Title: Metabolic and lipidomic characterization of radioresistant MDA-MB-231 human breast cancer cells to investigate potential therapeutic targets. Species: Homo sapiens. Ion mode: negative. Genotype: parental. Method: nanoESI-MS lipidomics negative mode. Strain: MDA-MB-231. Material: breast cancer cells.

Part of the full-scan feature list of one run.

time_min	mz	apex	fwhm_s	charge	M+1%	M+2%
1.38	1066.6	3.6e3	8	-	-	-
1.38	551.2	3.5e3	10	-	-	-
1.38	618.1	3.4e3	10	-	-	-
1.38	597.2	3.3e3	6	-	-	-
1.38	552.3	2.9e3	3	-	-	-
1.38	642.1	2.7e3	4	-	-	-
1.38	773.6	2.7e3	8	-	-	-
1.38	634.1	2.3e3	3	-	-	-
1.38	816.2	2.1e3	4	1	82	-
1.38	861.7	4.7e3	2	-	-	-
1.38	613.1	4.5e3	6	-	-	-
1.38	806.7	3.5e3	6	-	-	-
1.38	834.4	3.4e3	6	-	-	-
1.38	589.1	3.2e3	12	-	-	-
1.38	831.8	2.7e3	3	-	-	-
1.38	1062.6	2.7e3	7	1	71	-
1.38	1065.5	2.7e3	10	-	-	-
1.38	749.6	2.7e3	5	-	-	-
1.38	883.6	2.2e3	4	-	-	-
1.39	785.3	5.5e3	2	-	-	-
1.39	805.4	4.2e3	2	1	68	-
1.39	556.6	3.9e3	3	-	-	-
1.39	511.3	3.8e3	1	-	-	-
1.39	590.3	3.8e3	4	-	-	-
1.39	861.5	3.5e3	2	-	-	-
1.39	549.7	3.2e3	3	-	-	-
1.39	819.3	2.8e3	5	-	-	-
1.39	1056.7	2.3e3	1	-	-	-
1.39	578.0	4.4e3	3	-	-	-
1.39	761.8	3.8e3	2	-	-	-
1.39	632.9	3.4e3	14	-	-	-
1.39	837.5	3.4e3	3	1	64	-
1.39	1062.8	2.8e3	2	1	70	-
1.39	1088.5	2.6e3	1	-	-	-
1.39	831.6	2.5e3	5	-	-	-
1.39	1091.2	2.1e3	2	-	-	-
1.39	592.2	5.5e3	6	-	-	-
1.39	609.8	5.3e3	17	-	-	-
1.39	809.7	3.3e3	9	-	-	-
1.39	1061.6	2.4e3	2	-	-	-
